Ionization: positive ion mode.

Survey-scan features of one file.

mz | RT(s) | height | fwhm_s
223.984 | 43 | 4.3e2 | 4
182.958 | 43 | 4.1e2 | 4
640.872 | 43 | 3.3e2 | 4
111.007 | 43 | 3.3e2 | 4
112.004 | 43 | 3.0e2 | 5
254.939 | 43 | 2.6e2 | 4
669.825 | 43 | 2.2e2 | 3
413.875 | 43 | 1.9e2 | 4
670.827 | 43 | 1.8e2 | 3
225.984 | 43 | 1.8e2 | 4
184.957 | 43 | 1.7e2 | 4
128.019 | 43 | 1.2e2 | 5
151.033 | 43 | 1.2e2 | 5
214.913 | 43 | 1.1e2 | 4
109.997 | 43 | 7.8e2 | 3
641.869 | 43 | 2.2e2 | 4
671.825 | 43 | 2.2e2 | 3
382.926 | 43 | 2.0e2 | 2
642.868 | 43 | 1.7e2 | 3
183.960 | 43 | 1.5e2 | 4
114.986 | 43 | 1.5e2 | 4
224.987 | 43 | 1.5e2 | 3
384.922 | 43 | 1.3e2 | 4
643.859 | 43 | 1.2e2 | 4
299.898 | 43 | 1.1e2 | 4
231.923 | 43 | 1.0e2 | 3
415.873 | 43 | 1.0e2 | 3
444.826 | 43 | 9.9e1 | 5
414.880 | 43 | 9.5e1 | 3
201.971 | 43 | 8.4e1 | 4
524.898 | 43 | 7.8e1 | 4
412.915 | 43 | 6.9e1 | 3
140.959 | 44 | 3.1e2 | 4
213.912 | 44 | 3.1e2 | 4
200.969 | 44 | 2.6e2 | 3
638.868 | 44 | 2.5e2 | 4
639.877 | 44 | 1.9e2 | 4
112.967 | 44 | 1.1e2 | 4
255.939 | 44 | 8.7e1 | 4
701.793 | 44 | 6.8e1 | 3
268.944 | 44 | 1.3e2 | 5
472.810 | 46 | 1.5e2 | 2
510.776 | 46 | 1.5e2 | 3
274.870 | 47 | 4.2e2 | 4
526.750 | 47 | 3.6e2 | 3
442.790 | 47 | 2.7e2 | 3
460.760 | 47 | 2.4e2 | 3
444.790 | 47 | 1.2e2 | 3
358.831 | 47 | 1.2e2 | 2
694.676 | 47 | 1.1e2 | 5
542.723 | 47 | 6.5e2 | 3
464.726 | 47 | 1.8e2 | 2
610.710 | 47 | 9.7e1 | 3
290.841 | 48 | 2.6e3 | 4
206.878 | 48 | 1.6e3 | 3
122.921 | 48 | 1.0e3 | 4
458.765 | 48 | 6.1e2 | 3
208.881 | 48 | 5.0e2 | 3
124.921 | 48 | 2.0e2 | 3
548.685 | 48 | 1.7e2 | 2
190.910 | 48 | 1.6e2 | 3
196.868 | 48 | 7.8e1 | 3
208.969 | 49 | 9.5e2 | 2
112.894 | 49 | 5.1e2 | 2
114.893 | 49 | 2.6e2 | 2
222.026 | 50 | 2.2e2 | 2
340.800 | 50 | 1.4e2 | 3
296.064 | 50 | 9.3e1 | 3
185.029 | 50 | 3.6e2 | 3
171.014 | 50 | 3.2e2 | 2
184.071 | 50 | 1.7e2 | 3
105.108 | 50 | 9.4e1 | 3
348.772 | 51 | 8.0e1 | 5
305.133 | 51 | 7.4e1 | 2
130.045 | 51 | 4.1e2 | 4
102.053 | 51 | 1.0e2 | 4
148.056 | 52 | 4.4e2 | 4
215.016 | 52 | 1.6e2 | 4
147.073 | 52 | 2.1e2 | 4
219.023 | 53 | 1.4e2 | 5
252.972 | 53 | 7.6e1 | 4
455.109 | 54 | 2.9e2 | 2
197.005 | 54 | 1.1e2 | 2
293.059 | 55 | 5.4e2 | 2
263.013 | 55 | 2.8e2 | 8
517.003 | 55 | 1.9e2 | 3
116.067 | 56 | 3.5e2 | 3
490.171 | 56 | 2.1e2 | 3
1750.527 | 56 | 1.1e2 | 2
543.122 | 56 | 8.0e2 | 2
325.108 | 56 | 3.8e2 | 2
276.116 | 56 | 2.6e2 | 3
1065.299 | 56 | 2.0e2 | 3
127.037 | 56 | 1.9e2 | 3
123.054 | 56 | 1.1e2 | 3
527.151 | 56 | 7.6e1 | 4
381.055 | 57 | 3.4e3 | 3
382.072 | 57 | 1.2e3 | 5
383.072 | 57 | 9.9e2 | 4
348.063 | 57 | 8.9e2 | 2
